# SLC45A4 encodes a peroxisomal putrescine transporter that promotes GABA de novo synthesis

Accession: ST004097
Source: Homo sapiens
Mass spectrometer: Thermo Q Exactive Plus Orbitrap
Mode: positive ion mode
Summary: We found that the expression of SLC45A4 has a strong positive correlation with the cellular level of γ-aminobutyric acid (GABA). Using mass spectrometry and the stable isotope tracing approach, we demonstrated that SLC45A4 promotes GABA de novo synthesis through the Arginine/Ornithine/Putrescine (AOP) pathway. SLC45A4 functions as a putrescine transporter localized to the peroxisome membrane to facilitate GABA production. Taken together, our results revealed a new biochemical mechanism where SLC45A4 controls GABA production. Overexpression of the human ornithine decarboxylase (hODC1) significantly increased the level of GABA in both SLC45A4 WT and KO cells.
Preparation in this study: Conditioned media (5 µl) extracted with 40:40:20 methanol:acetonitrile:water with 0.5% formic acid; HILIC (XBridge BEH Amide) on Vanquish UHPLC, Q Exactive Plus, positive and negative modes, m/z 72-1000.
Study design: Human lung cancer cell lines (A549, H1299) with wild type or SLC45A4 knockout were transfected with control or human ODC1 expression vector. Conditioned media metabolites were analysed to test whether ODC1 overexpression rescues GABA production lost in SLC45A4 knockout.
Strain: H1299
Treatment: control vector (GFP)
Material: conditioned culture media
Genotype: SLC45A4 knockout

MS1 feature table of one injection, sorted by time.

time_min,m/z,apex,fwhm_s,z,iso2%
18.25,233.005,4.8e4,58,-,-
18.25,269.979,4.6e4,53,-,-
18.25,197.968,5.2e4,89,-,-
18.28,216.980,5.6e4,168,-,-
18.30,610.185,7.6e4,10,1,-
18.31,368.425,9.3e4,19,-,-
18.32,611.944,7.9e4,3,-,-
18.34,664.457,7.8e4,10,-,-
18.34,721.507,1.8e5,12,-,-
18.38,681.484,2.3e5,11,1,-
18.38,663.454,1.5e5,10,-,-
18.38,722.510,8.7e4,11,-,-
18.38,390.046,5.0e4,211,-,-
18.42,684.203,1.7e5,11,-,-
18.42,299.110,1.2e5,86,-,-
18.44,686.202,7.8e4,11,-,-
18.46,202.180,2.0e5,175,-,-
18.46,685.204,1.0e5,9,-,-
18.50,624.237,4.7e4,10,-,-
18.52,158.191,6.9e4,38,-,-
18.52,214.984,1.4e5,241,-,-
18.58,722.510,5.2e4,5,-,-
18.60,611.944,6.8e4,3,-,-
18.60,257.190,5.5e4,102,-,-
18.61,758.222,1.9e5,15,1,61
18.63,761.220,5.9e4,15,-,-
18.66,628.375,7.4e4,17,-,-
18.69,698.255,1.7e5,15,1,51
18.79,316.126,4.4e4,75,-,-
18.80,386.074,6.5e4,156,-,-
18.82,834.240,7.6e4,19,-,-
18.83,144.138,4.6e4,68,-,-
18.83,142.123,4.2e4,51,-,-
18.86,832.241,1.2e5,19,1,-
18.86,357.096,5.8e4,146,-,-
18.86,210.041,1.1e5,170,-,-
18.86,284.295,7.6e4,115,-,-
18.87,247.154,4.3e4,192,-,-
18.88,325.212,4.5e4,145,-,-
18.90,179.128,4.3e4,46,-,-
18.92,222.062,4.9e4,182,-,-
18.93,294.207,1.4e5,178,-,-
18.93,226.055,7.8e4,165,-,-
18.96,243.064,9.1e4,116,-,-
18.97,270.074,1.2e5,166,-,-
18.97,237.160,8.6e4,84,-,-
18.97,180.982,5.8e4,167,-,-
18.98,182.191,1.1e5,64,-,-
18.98,773.275,7.2e4,24,-,-
19.00,772.274,9.7e4,30,-,-
19.01,250.180,4.6e4,128,-,-
19.05,144.175,8.8e4,124,-,-
19.05,199.073,1.2e5,163,-,-
19.05,774.273,5.9e4,26,-,-
19.05,470.155,4.9e4,127,-,-
19.05,396.128,4.7e4,129,-,-
19.06,368.064,6.1e4,130,-,-
19.08,179.118,6.2e4,179,-,-
19.08,217.084,5.8e4,157,-,-
19.11,386.095,6.5e4,163,-,-
19.11,490.121,4.3e4,60,-,-
19.11,279.074,1.3e5,168,-,-
19.11,204.102,4.9e4,183,-,-
19.11,267.196,4.6e4,181,-,-
19.12,186.185,6.2e4,175,-,-
19.12,266.175,4.5e4,180,-,-
19.13,287.100,2.1e5,168,-,-
19.13,326.196,4.9e4,127,-,-
19.15,402.117,1.6e5,156,-,-
19.16,216.099,5.2e4,156,-,-
19.16,253.191,4.5e4,159,-,-
19.18,256.264,1.2e5,115,-,-
19.19,191.164,4.7e4,184,-,-
19.21,228.071,7.2e4,155,-,-
19.21,195.114,1.1e5,194,-,-
19.21,103.087,1.0e5,161,-,-
19.21,381.117,4.9e4,98,-,-
19.21,468.139,4.2e4,91,-,-
19.24,241.095,8.7e4,172,-,-
19.33,160.062,2.1e5,158,-,-
19.38,130.123,4.2e4,79,-,-
19.39,161.046,6.7e4,152,-,-
19.42,141.066,4.6e4,219,-,-
19.48,266.079,5.3e4,165,-,-
19.54,302.090,6.2e4,129,-,-
19.55,158.056,4.9e4,131,-,-
19.58,178.073,4.9e4,177,-,-
19.63,138.030,1.1e5,163,-,-
19.68,173.079,1.6e5,148,-,-
19.68,250.058,8.2e4,134,-,-
19.74,172.170,4.7e4,211,-,-
19.74,322.213,4.3e4,108,-,-
19.75,550.629,1.2e5,44,-,-
19.80,217.106,9.6e4,7,-,-
19.83,198.062,5.7e4,103,-,-
19.83,200.057,5.5e4,164,-,-
19.85,217.107,9.1e4,4,-,-
19.88,551.632,5.2e4,48,-,-
19.88,344.207,5.0e4,153,-,-
19.88,611.944,4.9e4,1,-,-
19.96,178.134,2.1e5,37,-,-
19.98,217.107,1.1e5,4,-,-
19.99,113.035,5.2e4,125,-,-
20.03,103.132,9.6e4,62,-,-
20.10,269.090,4.6e4,137,-,-
20.15,232.066,4.6e4,134,-,-
20.15,116.144,2.0e5,67,-,-
20.16,474.291,4.8e4,44,-,-
20.21,129.077,6.1e4,86,-,-
20.36,183.161,4.5e4,60,-,-
20.37,254.029,4.5e4,194,-,-
20.44,143.118,9.6e4,109,-,-
20.45,89.116,1.2e5,43,-,-
20.49,102.067,2.4e5,60,-,-
20.60,611.944,5.2e4,2,-,-
20.60,180.138,5.0e4,150,-,-
20.72,89.055,4.7e4,24,-,-
20.74,158.154,1.9e5,152,-,-
21.03,186.953,4.3e4,117,-,-
21.23,252.171,8.6e4,27,-,-
21.26,93.022,4.3e4,25,-,-
21.43,116.090,9.8e4,55,-,-
21.43,119.126,5.2e4,45,-,-
21.59,255.120,2.0e5,28,-,-
21.59,253.176,1.6e5,40,-,-
21.59,236.126,1.5e5,38,-,-
21.59,297.202,5.0e4,27,-,-
21.62,457.304,5.1e4,51,-,-
21.63,227.187,1.3e5,33,-,-
21.64,254.136,1.5e5,26,-,-
21.64,153.090,2.4e5,20,-,-
21.64,721.507,6.1e4,31,-,-
21.67,180.109,1.5e5,19,-,-
21.67,155.087,7.3e4,20,-,-
